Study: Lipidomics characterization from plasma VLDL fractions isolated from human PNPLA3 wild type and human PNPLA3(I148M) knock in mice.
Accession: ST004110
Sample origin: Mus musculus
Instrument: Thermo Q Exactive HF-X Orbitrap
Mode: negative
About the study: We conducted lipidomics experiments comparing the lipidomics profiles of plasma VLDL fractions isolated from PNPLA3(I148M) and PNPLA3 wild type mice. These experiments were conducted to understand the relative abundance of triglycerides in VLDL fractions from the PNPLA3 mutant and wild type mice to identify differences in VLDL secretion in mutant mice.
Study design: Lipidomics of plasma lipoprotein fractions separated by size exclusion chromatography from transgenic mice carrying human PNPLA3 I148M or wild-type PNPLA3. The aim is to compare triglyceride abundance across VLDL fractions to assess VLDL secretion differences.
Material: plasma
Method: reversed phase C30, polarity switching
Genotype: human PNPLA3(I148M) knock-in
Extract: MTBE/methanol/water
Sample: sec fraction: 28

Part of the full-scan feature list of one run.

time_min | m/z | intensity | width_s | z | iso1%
6.43 | 248.7298 | 1.2e5 | 31 | - | -
6.46 | 248.9427 | 2.5e5 | 42 | - | -
6.46 | 668.8422 | 1.9e5 | 20 | - | -
6.48 | 550.9454 | 3.5e5 | 19 | - | -
6.48 | 610.8433 | 2.2e5 | 22 | - | -
6.48 | 607.8527 | 1.2e5 | 20 | - | -
6.48 | 589.9039 | 1.1e5 | 22 | - | -
6.48 | 229.0379 | 8.9e4 | 20 | - | -
6.49 | 248.9449 | 2.1e5 | 19 | - | -
6.49 | 619.8706 | 1.3e5 | 19 | - | -
6.49 | 623.8654 | 1.2e5 | 19 | - | -
6.49 | 468.9167 | 1.1e5 | 16 | - | -
6.49 | 452.9234 | 1.1e5 | 31 | - | -
6.50 | 504.8758 | 2.5e5 | 5 | - | -
6.50 | 530.9346 | 1.8e5 | 7 | - | -
6.50 | 436.9783 | 1.3e5 | 5 | - | -
6.50 | 521.9164 | 1.2e5 | 7 | - | -
6.50 | 514.8948 | 1.1e5 | 30 | - | -
6.50 | 488.9490 | 1.1e5 | 5 | - | -
6.50 | 558.8687 | 1.0e5 | 18 | - | -
6.50 | 483.9614 | 9.4e4 | 5 | - | -
6.50 | 488.8626 | 9.3e4 | 6 | - | -
6.50 | 537.8676 | 9.1e4 | 5 | - | -
6.50 | 498.9707 | 8.9e4 | 16 | - | -
6.52 | 506.8717 | 3.6e5 | 6 | - | -
6.52 | 456.8980 | 3.6e5 | 6 | - | -
6.52 | 492.8563 | 3.4e5 | 7 | - | -
6.52 | 255.2332 | 2.7e5 | 6 | - | -
6.52 | 584.8411 | 2.7e5 | 7 | - | -
6.52 | 472.9109 | 2.6e5 | 7 | - | -
6.52 | 480.9607 | 2.6e5 | 7 | - | -
6.52 | 460.8922 | 2.6e5 | 6 | - | -
6.52 | 572.8224 | 2.5e5 | 7 | - | -
6.52 | 574.8192 | 2.5e5 | 5 | - | -
6.52 | 470.9136 | 2.4e5 | 6 | - | -
6.52 | 494.8531 | 2.3e5 | 6 | - | -
6.52 | 564.8955 | 2.3e5 | 5 | - | -
6.52 | 570.8251 | 1.7e5 | 6 | - | -
6.52 | 538.8376 | 1.5e5 | 7 | - | -
6.52 | 526.8168 | 1.4e5 | 14 | - | -
6.52 | 528.8138 | 1.3e5 | 14 | - | -
6.52 | 496.8504 | 1.2e5 | 14 | - | -
6.52 | 622.7968 | 1.2e5 | 8 | - | -
6.52 | 620.8001 | 1.1e5 | 7 | - | -
6.52 | 592.8305 | 1.1e5 | 6 | - | -
6.52 | 438.9496 | 1.1e5 | 7 | - | -
6.52 | 539.8651 | 1.1e5 | 18 | - | -
6.52 | 544.8274 | 1.1e5 | 5 | - | -
6.52 | 605.8554 | 1.1e5 | 28 | - | -
6.52 | 515.9252 | 1.1e5 | 4 | - | -
6.52 | 576.8155 | 1.1e5 | 14 | - | -
6.52 | 618.8037 | 1.0e5 | 5 | - | -
6.52 | 500.9696 | 1.0e5 | 6 | - | -
6.52 | 510.8656 | 9.6e4 | 15 | - | -
6.52 | 524.8199 | 9.6e4 | 12 | - | -
6.52 | 485.9584 | 9.1e4 | 5 | - | -
6.52 | 436.9526 | 8.4e4 | 12 | - | -
6.52 | 209.1544 | 8.4e4 | 7 | - | -
6.52 | 236.1058 | 8.4e4 | 18 | - | -
6.52 | 487.9552 | 8.3e4 | 5 | - | -
6.52 | 242.1766 | 8.1e4 | 30 | - | -
6.54 | 233.9309 | 3.4e5 | 4 | - | -
6.54 | 207.9310 | 3.4e5 | 4 | - | -
6.54 | 225.9082 | 2.4e5 | 4 | - | -
6.54 | 236.9302 | 2.1e5 | 6 | - | -
6.54 | 600.8545 | 1.5e5 | 8 | - | -
6.54 | 474.9332 | 1.5e5 | 6 | - | -
6.54 | 598.8561 | 1.4e5 | 5 | - | -
6.54 | 571.8937 | 1.2e5 | 21 | - | -
6.54 | 311.1693 | 1.0e5 | 40 | - | -
6.54 | 253.1449 | 1.0e5 | 25 | - | -
6.54 | 462.8892 | 9.8e4 | 8 | - | -
6.54 | 426.8868 | 8.2e4 | 8 | - | -
6.55 | 576.8826 | 2.2e5 | 20 | - | -
6.55 | 688.7870 | 1.6e5 | 22 | - | -
6.55 | 670.8387 | 1.5e5 | 24 | - | -
6.55 | 690.7841 | 1.2e5 | 24 | - | -
6.55 | 355.1588 | 1.0e5 | 5 | - | -
6.55 | 575.8887 | 9.6e4 | 27 | - | -
6.55 | 537.9332 | 9.5e4 | 15 | - | -
6.57 | 552.9427 | 3.1e5 | 19 | - | -
6.57 | 477.3051 | 2.7e5 | 7 | 1 | 26
6.57 | 587.9070 | 1.4e5 | 19 | - | -
6.57 | 585.9099 | 1.3e5 | 20 | - | -
6.57 | 660.8183 | 8.2e4 | 21 | - | -
6.57 | 539.9307 | 8.1e4 | 14 | - | -
6.58 | 463.2899 | 1.4e5 | 8 | - | -
6.58 | 666.8449 | 1.1e5 | 25 | - | -
6.58 | 657.8268 | 8.7e4 | 24 | - | -
6.60 | 652.8289 | 3.3e5 | 22 | - | -
6.60 | 590.8980 | 1.9e5 | 19 | - | -
6.60 | 573.8915 | 1.5e5 | 22 | - | -
6.60 | 612.8396 | 1.0e5 | 18 | - | -
6.61 | 621.8682 | 1.3e5 | 21 | - | -
6.61 | 208.0726 | 1.1e5 | 16 | - | -
6.61 | 686.7900 | 1.1e5 | 20 | - | -
6.61 | 609.8498 | 9.0e4 | 28 | - | -
6.61 | 638.8745 | 8.7e4 | 24 | - | -
6.61 | 384.9486 | 7.9e4 | 22 | - | -
6.63 | 656.8233 | 3.8e5 | 27 | - | -
